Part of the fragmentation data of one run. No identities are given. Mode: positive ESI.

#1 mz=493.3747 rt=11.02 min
strong (>30%): 102.049 392.279 448.288 476.413
medium (5-30%): 118.099 300.263 361.412 374.328 407.994 417.484 433.256 435.267 437.258 447.264 449.308 461.551 475.321 482.440
weak (<5%): 310.058 411.158 414.857 430.322

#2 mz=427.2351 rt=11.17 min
strong (>30%): 149.023 193.049 217.086 341.065 359.076
medium (5-30%): 199.076 261.112
weak (<5%): 140.107

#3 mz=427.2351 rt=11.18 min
strong (>30%): 341.077
medium (5-30%): 193.001 269.230 342.059 359.097
weak (<5%): 409.279

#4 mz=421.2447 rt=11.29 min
strong (>30%): 319.199 376.269
medium (5-30%): 337.193 375.303

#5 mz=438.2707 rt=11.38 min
strong (>30%): 308.197 309.200 338.233 375.247 393.257
medium (5-30%): 128.953 298.201 392.255
weak (<5%): 374.244

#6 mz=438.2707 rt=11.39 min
strong (>30%): 393.293 421.283
medium (5-30%): 338.319 392.356 420.512

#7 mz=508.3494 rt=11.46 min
strong (>30%): 448.465 490.366 491.398
medium (5-30%): 181.050 278.236 323.403 361.275 366.405 380.170 386.983 411.917 423.221 424.231 427.300 436.290 450.481 451.294 462.421 463.399 492.355 496.222 499.841

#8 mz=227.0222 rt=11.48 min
strong (>30%): 191.150 209.165
medium (5-30%): 125.091 139.096 163.122 169.114 181.169 211.141
weak (<5%): 123.030

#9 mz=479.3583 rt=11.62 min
strong (>30%): 392.304
medium (5-30%): 367.383 419.281 461.300 462.313
weak (<5%): 395.208 434.330

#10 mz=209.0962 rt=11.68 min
strong (>30%): 191.119
medium (5-30%): 107.064 109.108 123.139 125.079 130.977 135.118 137.125 139.145 149.110 151.109 153.087 163.152 165.206 167.006 173.085 181.215
weak (<5%): 165.926 192.225

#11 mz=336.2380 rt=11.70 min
strong (>30%): 291.184 318.283
medium (5-30%): 235.095 319.338

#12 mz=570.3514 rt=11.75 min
strong (>30%): 216.123 356.230 570.350
medium (5-30%): 123.117 202.108

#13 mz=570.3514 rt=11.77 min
strong (>30%): 216.063 356.251
medium (5-30%): 357.304 385.448 438.388 512.454 525.678 552.400 553.518 555.394
weak (<5%): 284.194 298.276

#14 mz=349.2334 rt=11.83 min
strong (>30%): 331.301
medium (5-30%): 149.069 185.046 199.127 205.215 229.163 247.211 265.187 285.323 289.256 291.299 293.186 303.315 307.295 313.312
weak (<5%): 125.107 221.229 232.245

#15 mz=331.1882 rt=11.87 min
strong (>30%): 271.219 275.187 313.192
medium (5-30%): 148.991 195.171 209.148 210.193 211.177 228.256 231.081 243.206 247.181 253.036 255.020 257.191 270.300 273.242 286.081 289.271 296.229 303.287 314.294

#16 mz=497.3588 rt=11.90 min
strong (>30%): 115.995 182.128 399.332 479.420 497.352
medium (5-30%): 142.113 198.164 300.277 312.352 324.310 422.433 437.438 439.294 453.034 461.419 480.381
weak (<5%): 182.981 311.314 357.288 412.834 434.197 469.322

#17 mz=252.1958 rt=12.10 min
strong (>30%): 196.084 235.199
medium (5-30%): 234.275

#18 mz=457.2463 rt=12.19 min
strong (>30%): 359.247 372.062 397.267 399.360 412.344 439.294 448.991
medium (5-30%): 267.306 269.226 325.254 335.370 355.115 357.417 373.321 383.307 411.330 415.214 421.060 421.894 425.441 431.082 440.392

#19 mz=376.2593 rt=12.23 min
strong (>30%): 293.263 302.267 358.295 359.333
medium (5-30%): 100.083 152.001 168.179 216.159 224.163 260.257 275.035 291.065 292.173 294.228 306.345 313.249 316.231 317.022 320.367 322.264 331.189 334.232

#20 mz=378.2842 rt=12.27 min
strong (>30%): 361.306
medium (5-30%): 145.001 289.237 360.208
weak (<5%): 217.180

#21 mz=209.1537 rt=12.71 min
strong (>30%): 191.135
medium (5-30%): 109.108 121.089 135.107 137.071 139.138 149.123 151.109 153.070 167.122 177.063
weak (<5%): 163.088

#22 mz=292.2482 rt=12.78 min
strong (>30%): 113.073 130.969 169.080 170.125 247.229 274.235 275.279
medium (5-30%): 95.059 127.069 142.087 149.057 151.147 165.195 191.061 192.081 218.108 222.194 231.124 233.146 236.193 246.192 249.301

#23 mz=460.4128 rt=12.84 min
strong (>30%): 348.283
medium (5-30%): 140.116 321.261 347.343 349.305 443.304

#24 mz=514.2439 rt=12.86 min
strong (>30%): 469.069 496.460 497.504
medium (5-30%): 179.182 298.332 353.227 381.268 386.279 393.338 411.451 429.195 433.355 451.273 452.270 453.464 454.314 455.166 456.342 457.539 470.349 479.516 505.197

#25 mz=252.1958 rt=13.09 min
strong (>30%): 105.070 106.074 229.925 247.196
medium (5-30%): 116.025 201.049 207.037

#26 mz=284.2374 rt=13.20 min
strong (>30%): 154.180 186.147 256.294 266.236 267.195
medium (5-30%): 89.082 148.970 168.087 172.177 196.252 210.148 211.190 221.273 224.202 225.240 227.159 228.168 238.244 239.237 242.980 249.209 251.867

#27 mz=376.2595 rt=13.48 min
strong (>30%): 293.203 358.287 359.354
medium (5-30%): 163.096 196.206 211.079 220.169 255.165 270.175 271.210 278.245 294.358 295.187 298.901 302.285 303.232 313.248 315.694 318.171 331.140 344.274 357.428

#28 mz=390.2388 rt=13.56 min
strong (>30%): 306.214
medium (5-30%): 307.148 362.255

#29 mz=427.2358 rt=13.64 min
strong (>30%): 269.175 409.345
medium (5-30%): 110.968 128.962 185.223 203.146 221.277 258.179 287.235 307.334 325.334 341.887 345.215 369.337 382.321 383.194 391.293 392.436 398.186 399.438 410.380
weak (<5%): 371.317

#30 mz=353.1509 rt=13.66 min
strong (>30%): 279.192 335.245
medium (5-30%): 123.079 150.166 156.092 209.136 225.225 227.126 253.222 292.299 293.346 295.235 307.327 309.189 311.224 318.355
weak (<5%): 139.046 140.156 239.190 241.285 249.137 251.197

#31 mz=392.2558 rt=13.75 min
strong (>30%): 307.184 308.188
medium (5-30%): 306.182 374.244

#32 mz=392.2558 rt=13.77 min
strong (>30%): 374.321
medium (5-30%): 307.264 308.251

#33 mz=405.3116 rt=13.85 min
strong (>30%): 170.058
medium (5-30%): 169.075 387.353
weak (<5%): 155.065

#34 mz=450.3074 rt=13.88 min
strong (>30%): 128.954 308.196 374.248 392.254
medium (5-30%): 112.121 170.142 309.243 352.226 373.392 391.231 432.350 443.014

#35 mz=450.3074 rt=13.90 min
strong (>30%): 392.379
medium (5-30%): 309.214 348.883 390.295 391.379 405.332 432.325 433.367

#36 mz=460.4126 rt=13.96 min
strong (>30%): 321.293 348.316
medium (5-30%): 140.103 349.324 415.406 442.386 443.346
weak (<5%): 322.292

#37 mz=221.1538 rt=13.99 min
strong (>30%): 203.100
medium (5-30%): 81.091 133.010 147.076 165.072 193.107 221.156
weak (<5%): 99.044 149.059 151.101 161.096

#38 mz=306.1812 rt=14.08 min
strong (>30%): 222.054 223.174 288.236
medium (5-30%): 104.084 145.029 148.982 165.133 184.182 192.235 224.026 235.224 250.200 261.197 262.286 264.272 270.211 278.295 289.207
weak (<5%): 163.191 220.246 275.303

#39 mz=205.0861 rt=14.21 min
strong (>30%): 121.094 135.044 149.028 163.093 187.208 188.052
medium (5-30%): 105.141 109.109 123.062 142.972 163.866 177.058 201.106
weak (<5%): 161.084

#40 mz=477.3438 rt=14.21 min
strong (>30%): 102.128 128.953
medium (5-30%): 181.070 183.058 206.810 207.785 275.269 349.167 376.320 376.936 429.075 432.325

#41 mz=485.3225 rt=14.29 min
strong (>30%): 116.015 438.347 467.398 468.434
medium (5-30%): 123.003 198.102 202.092 316.306 385.345 439.409 469.351
weak (<5%): 367.357

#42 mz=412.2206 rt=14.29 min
strong (>30%): 355.150 356.158 412.220
medium (5-30%): 313.152

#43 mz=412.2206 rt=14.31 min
strong (>30%): 355.139 356.152
medium (5-30%): 313.142 357.173 369.246

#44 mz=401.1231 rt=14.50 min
strong (>30%): 98.984 199.073 200.077 201.077
medium (5-30%): 101.096 111.044 112.979 128.954 143.011 145.032 172.903 193.928 201.112 232.084 313.945 316.193

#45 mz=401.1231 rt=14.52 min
strong (>30%): 299.157 300.174 301.161
medium (5-30%): 199.051 200.039 201.125 356.315 383.308
weak (<5%): 343.327

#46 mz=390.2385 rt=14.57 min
strong (>30%): 306.178
medium (5-30%): 307.116 362.249

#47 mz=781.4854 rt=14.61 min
strong (>30%): 390.301 759.563 763.457 764.329
medium (5-30%): 372.202 389.134 434.282 461.379 509.440 525.300 553.384 661.487 676.541 682.533 694.395 697.422 721.404 723.456 736.454 737.409 751.875 765.149

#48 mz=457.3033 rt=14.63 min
strong (>30%): 288.221 372.266 399.265 439.289
medium (5-30%): 123.102 140.099 152.087 195.205 199.238 327.314 358.138 369.352 373.255 383.400 394.470 397.346 401.474 407.204 412.390 425.367 440.366 448.884

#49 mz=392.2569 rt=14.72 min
strong (>30%): 307.184 308.187
medium (5-30%): 306.182 374.243

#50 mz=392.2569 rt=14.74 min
strong (>30%): 307.219 308.200 374.291
medium (5-30%): 290.201 306.202

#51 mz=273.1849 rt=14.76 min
strong (>30%): 255.181
medium (5-30%): 213.083 215.136 217.141 229.241
weak (<5%): 148.999 191.185

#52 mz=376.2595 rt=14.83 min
strong (>30%): 358.377
medium (5-30%): 98.040 293.265 320.184 331.404 359.376
weak (<5%): 357.441

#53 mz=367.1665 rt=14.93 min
strong (>30%): 309.046 349.303
medium (5-30%): 183.132 245.145 249.240 307.236 310.195 311.256 335.202 339.245 340.150 350.286
weak (<5%): 141.042 149.015 225.126 265.011

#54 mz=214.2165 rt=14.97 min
strong (>30%): 57.082 126.906 158.130 196.105 197.148
medium (5-30%): 100.096 141.140 143.154 160.994 178.178 181.174
weak (<5%): 125.106 128.141

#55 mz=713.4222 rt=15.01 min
strong (>30%): 216.043 298.181 499.342 581.416
medium (5-30%): 159.026 416.263 500.419 538.450 582.398
weak (<5%): 242.073

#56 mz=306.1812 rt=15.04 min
strong (>30%): 306.181
weak (<5%): 91.054 92.057 212.237 213.241 222.124 223.108

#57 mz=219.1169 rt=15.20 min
strong (>30%): 91.003 141.034
medium (5-30%): 83.072 135.077 149.071 159.198 163.037 177.214 178.189 191.126 201.195
weak (<5%): 121.060

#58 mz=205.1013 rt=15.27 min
strong (>30%): 135.036 149.026 163.055 202.017 203.086
medium (5-30%): 81.050 109.059 121.137 123.035 146.922 159.118 161.096 163.856 177.057 187.016 197.079 198.056
weak (<5%): 132.980

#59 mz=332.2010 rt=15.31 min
strong (>30%): 219.142 314.246 315.284
medium (5-30%): 149.980 189.035 206.112 209.900 246.281 247.150 253.064 255.162 259.234 272.159 274.971 285.266 287.242 290.275 296.343 297.220 304.311 305.215 313.226

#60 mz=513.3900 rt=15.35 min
strong (>30%): 115.998 198.119 316.202 438.354
medium (5-30%): 141.984 427.233 495.423 496.414

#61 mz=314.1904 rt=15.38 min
strong (>30%): 91.054 105.033 255.889 296.294
medium (5-30%): 106.036 106.977 107.118 128.954 149.060 150.063 155.966 193.048 193.100 202.921 210.100 215.847 273.790 296.150

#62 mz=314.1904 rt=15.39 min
strong (>30%): 296.271 297.206
medium (5-30%): 219.155
weak (<5%): 165.045

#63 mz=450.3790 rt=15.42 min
strong (>30%): 433.345
medium (5-30%): 145.025 289.194 361.313
weak (<5%): 217.039

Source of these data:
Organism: Homo sapiens
Acquired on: LTQ Orbitrap Velos
Sample: material: primary lung fibroblasts; method: lipidomics LC-MS/MS, positive mode, HSS T3, LTQ Orbitrap Velos; treatment: mock infection (no virus); time: 48 h
Title: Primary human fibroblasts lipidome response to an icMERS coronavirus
